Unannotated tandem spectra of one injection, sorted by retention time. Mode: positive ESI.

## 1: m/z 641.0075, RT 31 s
204.9539,0.371
212.9114,0.343
245.9104,0.343
354.8781,0.514
373.1078,0.371
375.0592,0.329
448.9487,0.314
458.9871,0.271
477.9677,0.486
506.8906,0.286
526.7994,0.257
526.8429,0.457
559.0655,0.343
582.0138,0.243
602.0219,1.000
603.0264,0.614
635.6873,0.286

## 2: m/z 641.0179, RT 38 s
300.9412,0.532
311.9537,0.383
428.8596,0.745
481.2072,0.553
500.8063,0.532
520.8408,0.553
576.8480,0.340
602.0310,1.000
604.9999,0.447
624.0333,0.362

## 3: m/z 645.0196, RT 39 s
83.0218,0.167
242.9528,0.312
327.9688,0.201
395.8348,0.125
499.9312,0.153
523.8158,0.153
529.7980,0.208
534.8028,0.125
543.0085,0.118
548.8751,0.118
549.8618,0.180
551.9095,0.146
568.7731,0.125
576.7662,0.160
579.9718,0.132
602.0569,0.139
645.0117,1.000

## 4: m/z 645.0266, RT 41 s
261.0772,0.357
337.2044,0.375
396.7330,0.286
492.9157,0.303
525.8035,0.303
558.8306,0.339
570.7891,0.357
580.2189,0.339
582.0060,0.339
584.9886,0.411
618.8137,0.339
634.6331,0.322
641.5009,1.000
643.0460,0.286

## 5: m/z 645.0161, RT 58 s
285.1081,0.255
301.1426,0.245
337.2103,0.216
441.8021,0.206
464.8545,0.176
478.7777,0.235
512.8946,0.245
524.8975,0.176
540.8350,0.235
546.7847,0.206
578.9575,0.186
596.5408,0.216
641.4730,0.343
645.0096,1.000

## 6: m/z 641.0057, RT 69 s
158.9644,0.488
311.9390,0.395
365.2330,0.512
370.8626,1.000
386.8808,0.419
510.9476,0.558
561.9094,0.628
582.0220,0.465
602.0197,0.814
616.8843,0.395
641.0051,0.604

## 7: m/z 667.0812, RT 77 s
191.9632,0.056
210.9249,0.059
214.9954,0.053
230.9228,0.076
310.9352,0.079
330.1750,0.062
331.9555,0.076
371.9665,0.062
373.9732,0.073
477.9901,0.121
519.9961,0.065
540.0107,0.107
581.8104,0.096
615.5115,0.090
618.7460,0.062
622.0264,1.000
623.0229,0.146
664.7707,0.093

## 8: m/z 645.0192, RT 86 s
166.9367,0.545
293.7561,0.485
421.7619,1.000
487.7654,0.727
602.0378,0.758
611.4337,0.788
614.3329,0.485
627.6371,0.848
637.9725,0.606
641.5070,0.636
643.0648,0.636

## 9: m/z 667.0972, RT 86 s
238.9053,0.054
246.9194,0.059
252.9058,0.066
267.9420,0.079
269.9381,0.050
311.9406,0.068
395.9708,0.068
429.0957,0.129
455.9858,0.145
472.8748,0.054
475.9910,0.057
477.9937,0.091
493.9958,0.054
521.0132,0.043
529.3022,0.079
534.7693,0.084
622.0275,1.000
624.0411,0.068

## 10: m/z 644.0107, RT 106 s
302.1602,0.084
309.3467,0.049
326.9140,0.064
401.0693,0.052
409.8844,0.061
452.8349,0.064
514.8885,0.064
533.0869,0.070
539.9691,0.047
553.6220,0.078
582.0132,0.064
596.7952,0.052
602.0390,0.154
609.7094,0.122
644.0104,1.000

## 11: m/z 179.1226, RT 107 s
85.0636,0.186
91.0574,0.289
96.0212,0.381
119.0472,0.711
120.0479,0.443
121.0649,0.216
123.0841,0.227
128.0614,0.319
179.1255,1.000

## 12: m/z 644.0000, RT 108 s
142.9453,0.388
245.9330,0.490
248.9826,0.388
267.9405,0.469
430.7226,0.775
449.9382,0.551
498.8310,0.653
513.5252,0.653
562.8469,0.531
582.8243,0.572
594.3984,0.449
596.0014,0.428
596.3751,0.490
602.0213,1.000
637.9777,0.408
640.9745,0.408
641.0237,0.572
641.4790,0.694

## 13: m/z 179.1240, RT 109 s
84.9612,0.189
119.0522,0.705
120.0519,0.611
121.0625,0.263
168.0329,0.358
172.9516,0.274
179.1245,1.000

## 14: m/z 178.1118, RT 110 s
115.9986,0.139
119.0486,1.000
120.0529,0.162
131.0026,0.104
148.9767,0.139
154.9428,0.179

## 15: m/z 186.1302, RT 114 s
111.0454,0.087
125.9846,0.094
129.9692,0.094
135.9451,0.081
140.0879,0.111
145.1019,0.074
146.9653,0.101
161.9664,0.054
163.1146,1.000
165.1024,0.124
174.9762,0.077
176.9736,0.067
181.9569,0.057

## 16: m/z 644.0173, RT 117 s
80.9473,0.072
133.0510,0.060
140.9090,0.067
183.9784,0.057
217.1907,0.088
273.0709,0.053
322.8188,0.064
348.1882,0.053
353.9560,0.067
408.9343,0.062
419.1875,0.060
443.9772,0.074
539.9094,0.057
552.1440,0.067
576.8201,0.088
602.0292,0.220
641.0071,0.351
644.0146,1.000

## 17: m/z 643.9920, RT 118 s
126.0264,0.334
226.9379,0.424
245.9354,0.379
301.0356,0.349
329.1173,0.394
353.0292,0.394
388.0146,0.258
418.9709,0.318
477.9735,0.349
492.7987,0.424
499.8083,0.258
510.1848,0.242
582.0161,0.273
603.0418,0.409
619.2255,0.258
641.0156,1.000
641.4957,0.818

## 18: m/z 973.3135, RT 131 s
127.0375,0.144
145.0514,0.417
163.0564,0.141
243.0049,0.147
325.1120,1.000
359.0247,0.093
407.1478,0.103
452.9408,0.099
487.1174,0.093
487.1505,0.160
488.1629,0.099
649.1507,0.106
649.2159,0.263
738.8057,0.093
812.2839,0.099
819.4514,0.099
844.1669,0.087
852.3124,0.106

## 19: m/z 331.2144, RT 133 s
101.0216,0.064
163.0782,0.061
190.0535,0.043
201.0360,0.069
227.1947,0.104
246.9247,0.064
251.0183,0.080
259.1143,0.053
293.0083,0.059
306.8770,0.051
331.2104,1.000

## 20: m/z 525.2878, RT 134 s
89.0615,0.048
152.9803,0.064
239.0223,0.040
254.9898,0.037
255.0952,0.085
275.8157,0.042
304.1924,0.040
310.0056,0.042
313.0436,0.039
324.3333,0.039
370.9494,0.035
427.0312,0.039
429.0005,0.043
433.1096,0.042
492.1168,0.034
494.2241,0.051
522.3405,0.034
525.2850,1.000

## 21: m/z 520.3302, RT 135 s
131.0696,0.093
133.0663,0.069
133.0838,0.199
177.1115,0.155
246.0274,0.107
325.1508,0.089
359.0748,0.093
392.8957,0.086
413.0616,0.103
459.2909,0.107
464.0157,0.079
497.9732,0.076
503.3076,1.000
504.3033,0.309
516.9509,0.100
517.2877,0.103
517.3625,0.127
520.3317,0.698

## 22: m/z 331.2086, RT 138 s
129.0567,0.050
198.0204,0.068
210.1361,0.071
255.1142,0.050
259.0873,0.074
262.9876,0.098
293.0100,0.092
300.1478,0.089
301.0259,0.080
329.1709,0.116
331.2058,1.000

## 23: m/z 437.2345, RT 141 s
129.1051,0.081
261.1208,0.072
265.0782,0.052
275.9753,0.081
320.9657,0.049
327.1150,0.089
354.9838,0.078
382.1680,0.058
384.7084,0.101
386.0053,0.055
389.1330,0.055
393.9312,0.086
400.3279,0.055
417.0398,0.078
419.0202,0.052
435.2347,0.066
437.2386,1.000

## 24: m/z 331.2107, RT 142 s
172.0037,0.052
185.1323,0.052
207.0951,0.052
209.1022,0.074
221.9251,0.101
223.1196,0.071
227.0637,0.055
227.1970,0.060
253.9077,0.060
255.0480,0.052
263.0590,0.057
268.8971,0.093
271.1494,0.068
279.9370,0.057
281.9452,0.065
286.9375,0.071
329.2018,0.139
331.2095,1.000

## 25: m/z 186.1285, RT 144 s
75.0257,0.059
77.0056,0.065
91.9584,0.100
93.0372,0.105
95.0192,0.081
107.0504,0.146
114.9705,0.156
117.0774,0.073
127.0944,0.067
133.0305,0.086
146.9646,0.089
163.0851,0.070
163.1126,1.000
173.0862,0.094
175.1167,0.070
181.1248,0.396
181.9455,0.059
186.1268,0.191

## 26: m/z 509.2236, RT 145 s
99.9880,0.500
149.0726,0.309
161.0595,0.412
215.9852,0.412
226.1470,0.382
281.1617,0.470
328.1340,0.382
337.1034,0.514
355.9982,0.309
394.9984,0.397
419.8643,0.544
445.0728,0.735
449.1828,0.353
451.2146,1.000
462.5138,0.397
482.9676,0.368
506.2854,0.441
507.3104,0.338

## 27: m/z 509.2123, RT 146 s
99.9823,0.093
125.0599,0.071
222.9642,0.087
239.1291,0.103
259.0432,0.082
282.1826,0.077
301.1439,0.114
309.0769,0.053
319.6761,0.069
332.1429,0.074
347.0271,0.071
357.7250,0.114
369.2723,0.056
396.2300,0.050
451.2120,0.164
452.2113,0.077
484.7620,0.053
509.2161,1.000

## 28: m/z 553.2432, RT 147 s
96.0433,0.074
103.0389,0.069
125.0109,0.069
165.0334,0.066
198.9429,0.072
230.0229,0.072
245.1065,0.066
273.1655,0.085
287.0695,0.083
298.1625,0.085
301.1449,0.099
416.1471,0.069
419.1951,0.072
437.2404,0.168
495.2423,0.149
502.1934,0.083
507.0754,0.080
553.2496,1.000

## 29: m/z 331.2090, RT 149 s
77.0061,0.056
123.0874,0.070
165.1105,0.059
195.0775,0.059
203.1369,0.052
207.1254,0.045
227.0998,0.036
228.9997,0.050
230.9461,0.045
250.1766,0.052
268.0549,0.059
282.0305,0.041
293.1198,0.045
307.2114,0.043
313.1282,0.041
328.1905,0.045
329.2012,0.208
331.2067,1.000

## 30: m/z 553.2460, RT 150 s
102.0569,0.096
125.0187,0.051
226.1161,0.051
230.1147,0.087
239.0906,0.057
256.9933,0.051
270.1488,0.066
279.1380,0.053
305.1715,0.072
402.2458,0.066
440.2375,0.055
482.2809,0.066
485.9966,0.062
495.2308,0.136
515.1706,0.068
518.0474,0.055
537.2667,0.079
553.2455,1.000

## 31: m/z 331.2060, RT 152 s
124.0916,0.049
135.0401,0.068
185.1352,0.055
203.1086,0.053
204.0913,0.049
206.0354,0.049
207.1171,0.081
208.1474,0.057
216.9846,0.059
229.0966,0.057
229.1236,0.045
237.0814,0.049
261.0814,0.045
261.1104,0.076
291.1076,0.045
295.1505,0.053
327.2741,0.057
331.2106,1.000

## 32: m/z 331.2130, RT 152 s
80.9476,0.041
123.0472,0.040
147.1178,0.030
165.1118,0.032
168.9755,0.036
207.1292,0.053
209.0746,0.029
214.9196,0.037
257.0884,0.043
259.0387,0.040
265.0903,0.050
308.2143,0.030
309.9614,0.035
311.0238,0.035
319.2276,0.030
329.0260,0.034
329.1863,0.113
331.2088,1.000

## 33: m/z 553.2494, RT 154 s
103.0352,0.073
123.0249,0.065
201.0492,0.059
237.0478,0.054
238.0686,0.059
255.1169,0.054
265.1084,0.057
301.0084,0.056
303.1359,0.057
405.6992,0.065
460.1967,0.071
483.2705,0.065
495.2371,0.218
516.5129,0.067
534.3266,0.054
549.9774,0.082
551.7318,0.084
553.2452,1.000

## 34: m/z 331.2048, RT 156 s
83.0907,0.031
148.9734,0.028
149.0568,0.025
155.0196,0.036
166.1138,0.028
191.0858,0.025
200.0993,0.044
204.0231,0.039
207.1220,0.032
217.1017,0.027
223.1204,0.025
253.0358,0.025
262.1234,0.043
287.0432,0.024
301.1088,0.031
315.2133,0.023
329.1962,0.159
331.2088,1.000

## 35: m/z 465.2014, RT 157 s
134.0914,0.466
179.0120,0.448
179.0713,0.414
186.0891,0.414
222.9924,0.431
244.1057,0.500
247.0817,0.379
257.0940,0.569
264.0608,0.345
268.0755,0.431
270.0804,0.569
312.2462,0.638
319.1430,0.586
335.3585,0.569
378.0466,0.466
407.1331,0.466
407.1891,1.000
463.1445,0.414

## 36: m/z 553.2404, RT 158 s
104.0399,0.029
125.9912,0.029
176.0349,0.029
180.0215,0.030
236.0761,0.030
251.0745,0.030
262.0493,0.025
314.0323,0.027
338.6563,0.033
410.5013,0.028
437.2399,0.034
451.7488,0.042
490.1808,0.035
495.2402,0.135
497.0703,0.025
526.0128,0.028
550.3204,0.031
553.2469,1.000

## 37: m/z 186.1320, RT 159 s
75.0260,0.332
77.0059,0.084
89.0389,0.094
103.0559,0.094
125.0949,0.094
127.0689,0.087
134.0093,0.114
144.0523,0.091
145.1042,0.138
148.1007,0.097
163.0908,0.097
163.1160,1.000
164.1189,0.362
178.9939,0.084
181.1258,0.953
181.9409,0.101
182.1364,0.117
186.1317,0.191

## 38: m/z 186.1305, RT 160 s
75.0265,0.178
79.0200,0.125
83.0843,0.084
93.0347,0.189
113.0929,0.074
127.0926,0.501
135.9443,0.057
140.0698,0.094
144.9868,0.054
145.1108,0.209
146.1048,0.135
149.1367,0.118
163.1117,1.000
164.1083,0.084
179.9506,0.118
181.1240,0.623
182.1327,0.236
183.1227,0.054

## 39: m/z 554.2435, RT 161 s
104.0616,0.101
120.0814,0.105
141.0937,0.101
154.9431,0.098
167.0810,0.116
168.1991,0.101
182.1298,0.116
247.9548,0.112
324.0966,0.109
359.1064,0.120
437.2276,0.322
475.0692,0.116
477.2375,0.159
489.0806,0.098
495.2376,0.765
496.2534,0.109
531.7184,0.116
554.2489,1.000

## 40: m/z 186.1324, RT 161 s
75.0288,0.058
77.0041,0.034
79.0233,0.039
93.0358,0.057
95.0162,0.086
116.0574,0.034
117.0749,0.036
123.1154,0.034
145.1038,0.212
149.1304,0.033
162.0304,0.045
163.1158,1.000
164.1156,0.071
169.9860,0.045
181.1002,0.045
181.1260,0.500
182.1240,0.036
186.1324,0.204

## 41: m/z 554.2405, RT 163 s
154.9386,0.212
178.0856,0.187
243.1547,0.158
307.1523,0.128
374.0177,0.143
416.0160,0.128
422.8116,0.138
427.0929,0.192
432.1021,0.148
438.2297,0.168
449.8583,0.192
452.2145,0.158
471.1055,0.163
491.0013,0.148
495.2393,1.000
496.2460,0.646
537.2579,0.133
551.2998,0.143

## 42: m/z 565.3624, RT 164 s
84.0132,0.062
89.0609,0.294
131.0658,0.064
133.0871,0.251
162.0958,0.075
177.1106,0.127
219.1268,0.065
251.0858,0.064
293.0497,0.054
309.1873,0.052
371.2241,0.052
395.0531,0.059
481.0347,0.065
503.3116,0.069
547.3292,1.000
548.3410,0.345
562.3398,0.065
565.3597,0.668

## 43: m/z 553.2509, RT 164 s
149.0121,0.021
179.1240,0.023
191.0714,0.027
255.2314,0.019
329.1389,0.021
350.1930,0.022
389.1868,0.025
437.2302,0.029
438.2006,0.019
438.2325,0.032
446.2002,0.022
455.2790,0.023
495.2484,0.139
496.2463,0.019
541.2061,0.020
542.7829,0.021
546.3100,0.021
553.2477,1.000

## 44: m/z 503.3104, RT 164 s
89.0603,1.000
103.0366,0.113
121.0952,0.067
131.0674,0.117
133.0849,0.823
134.0906,0.134
146.1086,0.067
147.0677,0.173
177.1142,0.407
183.9518,0.075
221.1396,0.086
235.1187,0.177
237.1158,0.092
283.0282,0.067
285.1203,0.092
487.2538,0.098
488.2503,0.115
503.3063,0.672

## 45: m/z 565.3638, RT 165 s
87.0412,0.033
89.0602,0.409
133.0849,0.410
177.1127,0.216
221.1360,0.038
239.1510,0.041
279.0544,0.033
283.1714,0.032
327.1989,0.036
397.2346,0.048
419.1671,0.036
503.3074,0.074
504.3137,0.033
547.2560,0.089
547.3313,1.000
548.3403,0.269
549.3357,0.041
565.3670,0.399

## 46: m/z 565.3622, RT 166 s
89.0599,0.273
131.0728,0.074
133.0856,0.346
135.1023,0.022
177.1114,0.172
221.1385,0.049
265.1668,0.069
270.1105,0.027
309.2019,0.046
370.7374,0.027
441.2731,0.024
459.2885,0.028
476.9753,0.023
503.2981,0.040
547.3331,1.000
548.3389,0.258
549.3447,0.061
565.3611,0.440

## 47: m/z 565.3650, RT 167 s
89.0599,0.396
131.0726,0.028
133.0851,0.274
175.0980,0.055
177.1104,0.208
221.1360,0.075
265.1700,0.047
296.3533,0.026
309.1867,0.040
372.2336,0.031
393.8421,0.024
415.2512,0.056
503.3166,0.029
547.3338,1.000
548.3377,0.291
548.3948,0.027
549.3339,0.096
565.3634,0.349

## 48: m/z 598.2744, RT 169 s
147.0785,0.051
202.0708,0.058
221.1298,0.073
222.9476,0.057
284.2223,0.064
297.1416,0.066
304.8682,0.058
359.8280,0.064
481.2591,0.243
484.7409,0.085
539.2701,0.402
540.2726,0.184
551.0141,0.096
579.7061,0.055
587.5755,0.060
596.3070,0.094
596.5065,0.069
598.2753,1.000

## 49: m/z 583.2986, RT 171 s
99.0441,0.034
107.0504,0.037
227.9748,0.055
298.0371,0.038
367.2173,0.043
420.1288,0.038
433.1060,0.037
439.0796,0.038
500.0784,0.046
521.0286,0.034
525.2953,0.076
526.2923,0.049
534.6429,0.034
558.0042,0.063
566.4242,0.052
577.4309,0.045
580.3400,0.049
583.2936,1.000

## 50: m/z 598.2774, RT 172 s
120.0837,0.049
136.0724,0.046
190.0816,0.043
264.0738,0.047
316.0970,0.042
319.1404,0.098
331.6815,0.060
333.0431,0.046
358.0012,0.046
462.2291,0.045
477.9878,0.046
481.2677,0.140
482.1445,0.052
539.2699,0.623
540.2654,0.114
541.2644,0.065
591.3193,0.046
598.2778,1.000

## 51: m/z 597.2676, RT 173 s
77.0616,0.015
133.0877,0.012
192.0943,0.013
225.1164,0.016
242.0174,0.013
284.1342,0.014
337.1358,0.012
419.0561,0.016
441.0572,0.012
481.2625,0.065
508.6208,0.013
533.7047,0.013
539.2193,0.017
539.2661,0.207
588.0592,0.014
594.3281,0.013
595.7006,0.014
597.2732,1.000

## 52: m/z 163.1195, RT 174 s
86.0023,0.329
93.0389,0.288
97.0304,0.370
120.0268,0.247
121.0680,0.329
127.0929,0.699
128.0508,0.370
128.0948,0.356
128.9655,0.575
133.0547,0.438
134.9792,0.343
137.0568,0.397
138.0582,0.370
139.9830,0.301
149.0661,1.000
151.0706,0.575

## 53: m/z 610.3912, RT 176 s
89.0596,0.259
90.0635,0.028
133.0857,0.279
134.0881,0.027
175.0970,0.018
177.1117,0.103
178.1151,0.020
221.1380,0.050
309.1899,0.023
353.2050,0.019
415.2478,0.017
563.0198,0.017
591.3592,0.456
592.3600,0.096
593.3668,0.022
608.3161,0.050
608.3849,1.000
610.3928,0.050

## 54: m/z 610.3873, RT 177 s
89.0594,0.215
90.0613,0.027
133.0850,0.302
134.0882,0.015
175.0978,0.020
177.1124,0.107
221.1464,0.019
265.1657,0.042
309.2001,0.020
415.2511,0.014
503.3091,0.016
547.3328,0.025
591.3594,0.473
591.4368,0.015
592.3610,0.141
593.3632,0.025
608.3851,1.000
610.3887,0.061

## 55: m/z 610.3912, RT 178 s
87.0430,0.026
89.0598,0.288
90.0612,0.014
133.0856,0.208
134.0905,0.023
177.1124,0.106
221.1474,0.031
265.1662,0.021
273.0178,0.014
309.1868,0.014
459.2852,0.017
547.3387,0.016
591.3580,0.462
592.3570,0.117
593.3630,0.037
608.3148,0.023
608.3854,1.000
610.3904,0.082

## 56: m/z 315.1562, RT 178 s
91.0414,0.055
142.0937,0.050
161.0639,0.085
161.1022,0.059
170.1500,0.052
189.0696,0.055
191.1478,0.052
207.0564,0.052
207.1186,0.057
231.0077,0.061
251.0778,0.076
260.0404,0.085
261.0356,0.065
297.1598,0.066
306.1579,0.078
313.1630,0.070
313.2022,0.063
315.1574,1.000

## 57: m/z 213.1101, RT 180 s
99.0799,0.055
107.0877,0.044
116.0044,0.052
121.1028,0.101
125.9830,0.041
132.0247,0.044
145.0454,0.070
150.9750,0.044
171.1204,0.042
177.1668,0.052
178.1444,0.053
187.0812,0.057
195.0928,0.063
195.1185,0.105
197.1556,0.044
203.0656,0.048
208.0801,0.044
213.1094,1.000

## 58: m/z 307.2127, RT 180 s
77.0577,0.071
117.0905,0.205
125.0969,0.069
128.0540,0.071
139.0254,0.114
152.9985,0.079
171.0138,0.445
172.0142,0.089
173.0109,0.108
175.1324,0.104
203.1904,0.067
223.1200,0.266
224.1119,0.077
225.1234,0.067
230.1044,0.071
239.1057,0.077
305.1518,0.091
307.2137,1.000

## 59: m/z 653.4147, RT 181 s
89.0600,0.843
133.0841,1.000
134.0934,0.063
175.0972,0.095
177.1116,0.399
207.9710,0.069
353.2152,0.063
498.1732,0.074
502.1080,0.063
531.2291,0.069
597.6501,0.074
633.1892,0.067
635.3848,0.830
636.3983,0.311
650.1562,0.080
650.2180,0.078
651.3860,0.095
653.4158,0.912

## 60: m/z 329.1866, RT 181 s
89.0598,0.733
133.0867,0.263
144.0765,0.298
153.0032,0.196
158.0603,0.149
159.0807,0.192
166.0824,0.231
171.0121,0.278
188.1021,0.521
221.1341,0.153
233.1124,0.192
243.1295,0.188
295.2271,0.141
306.1322,0.184
307.2149,0.420
327.1953,0.208
327.2077,0.282
329.1915,1.000

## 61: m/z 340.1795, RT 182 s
97.1004,0.042
120.0854,0.042
127.0860,0.041
133.0909,0.056
139.1075,0.038
144.0775,0.056
145.1095,0.048
174.1396,0.045
208.9927,0.045
235.1133,0.037
254.1422,0.049
266.0705,0.044
291.1236,0.037
301.1301,0.040
308.6849,0.038
316.1549,0.042
338.1734,0.095
340.1767,1.000

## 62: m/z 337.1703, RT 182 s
89.0597,0.078
109.0679,0.053
133.0842,0.138
144.0774,0.096
149.0227,0.056
161.0671,0.056
162.0447,0.060
174.0705,0.065
177.1154,0.086
181.0349,0.078
188.0973,0.060
196.0814,0.055
221.0866,0.056
254.1415,0.093
273.9061,0.056
297.1239,0.058
321.1419,0.055
337.1702,1.000

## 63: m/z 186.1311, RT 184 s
75.0249,0.067
84.9580,0.037
93.0359,0.038
95.0374,0.030
101.0448,0.027
103.0551,0.032
107.0526,0.060
109.0493,0.027
109.0997,0.078
127.0919,0.152
145.1026,0.116
146.1049,0.039
151.1147,0.030
161.0992,0.031
163.1156,1.000
174.0656,0.028
181.1257,0.358
186.1312,0.260

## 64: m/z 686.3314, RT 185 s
126.0558,0.057
177.1148,0.053
281.1508,0.070
310.0768,0.061
407.8121,0.047
453.2085,0.046
479.2647,0.046
494.9889,0.051
514.4025,0.051
551.4183,0.050
561.7241,0.065
569.3137,0.080
627.3175,0.454
628.3137,0.118
629.3165,0.048
639.3192,0.048
684.3691,0.065
686.3272,1.000

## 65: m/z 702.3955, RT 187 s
173.1320,0.046
198.0695,0.055
263.0741,0.045
281.0401,0.055
297.1292,0.046
311.1344,0.051
315.0464,0.050
328.1790,0.048
345.1575,0.068
359.0420,0.048
369.7167,0.050
436.8727,0.050
491.2047,0.046
508.9693,0.055
527.9786,0.081
555.5695,0.061
576.9874,0.065
702.3972,1.000

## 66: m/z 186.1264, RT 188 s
79.0195,0.068
83.0856,0.038
93.0377,0.035
95.0155,0.093
107.0532,0.049
108.0537,0.042
127.0922,0.130
128.0977,0.033
145.1054,0.213
147.0789,0.042
153.1393,0.045
163.1156,1.000
164.1155,0.128
165.1182,0.085
174.0734,0.043
181.1266,0.483
181.9516,0.035
182.1338,0.049

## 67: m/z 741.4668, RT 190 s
89.0596,0.598
133.0850,0.752
177.0670,0.163
177.1134,0.211
191.0384,0.106
221.1385,0.163
256.0331,0.109
261.0223,0.115
265.1622,0.100
496.8220,0.103
523.3124,0.109
655.3488,0.106
690.9916,0.130
693.2599,0.115
723.4388,0.504
724.4439,0.239
726.4393,0.100
741.4706,1.000

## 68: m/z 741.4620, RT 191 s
89.0583,0.467
131.0690,0.367
133.0867,0.533
166.9490,0.378
177.1100,0.744
183.0869,0.355
225.0397,0.344
269.1678,0.400
309.1871,0.445
319.6629,0.445
342.6595,0.344
343.1183,0.355
365.0117,0.400
404.4532,0.400
525.0901,0.344
695.0143,0.367
723.4470,0.656
741.4695,1.000

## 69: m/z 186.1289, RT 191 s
75.0263,0.051
76.0233,0.046
79.0222,0.034
83.0862,0.040
85.0994,0.035
93.0186,0.031
93.0352,0.033
107.0532,0.040
127.0958,0.107
145.1053,0.232
146.1095,0.059
147.1148,0.035
153.0774,0.037
163.1142,1.000
164.1146,0.082
181.1255,0.627
182.1255,0.066
186.1322,0.226

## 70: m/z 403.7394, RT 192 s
89.0599,1.000
133.0858,0.716
141.0901,0.233
144.0751,0.256
152.0749,0.216
166.0905,0.517
188.1040,0.409
210.1160,0.994
221.1358,0.278
232.1300,0.312
239.1420,0.227
243.1516,0.284
385.2116,0.267
387.1828,0.216
387.2399,0.250
388.2398,0.284
395.2268,0.750
402.2012,0.273

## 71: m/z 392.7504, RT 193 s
80.0542,0.194
89.0597,0.565
115.0745,0.159
119.0775,0.119
133.0842,1.000
163.0953,0.174
166.0902,0.226
175.0943,0.128
177.1144,0.244
195.0935,0.197
199.1248,0.194
201.9737,0.133
221.1414,0.472
231.0779,0.130
295.7293,0.130
307.1427,0.136
384.2413,0.206
391.2112,0.128

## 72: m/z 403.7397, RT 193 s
87.0428,0.305
89.0587,1.000
133.0846,0.815
144.0762,0.300
145.0196,0.265
166.0892,0.640
174.0759,0.280
177.1084,0.350
188.1005,0.425
199.1308,0.310
239.1487,0.250
254.1393,0.300
384.2498,0.335
387.2367,0.780
388.2486,0.300
395.2328,0.565
396.2252,0.230
401.4111,0.220

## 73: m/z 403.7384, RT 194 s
87.0445,0.704
89.0612,0.852
93.0515,0.611
121.1083,0.611
127.0760,0.833
133.0835,0.685
163.1174,0.611
255.0931,0.852
273.1910,0.741
275.1731,0.704
277.1273,0.945
277.2208,0.593
334.2551,0.648
351.2003,1.000
369.2004,0.648
381.1952,0.778
385.2051,1.000
386.1858,0.593

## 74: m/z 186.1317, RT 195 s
75.0256,0.060
77.0058,0.053
79.0213,0.037
89.0412,0.038
93.0057,0.027
111.1158,0.023
117.0805,0.027
121.0694,0.035
123.0745,0.030
127.0915,0.056
145.1052,0.169
162.1000,0.035
163.1150,1.000
164.1147,0.093
171.1190,0.025
181.1234,0.351
182.1289,0.054
186.1305,0.165

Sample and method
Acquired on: maXis
Study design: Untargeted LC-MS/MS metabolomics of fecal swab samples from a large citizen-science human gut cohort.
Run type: blank
Dataset: AmericanGut3K dataset
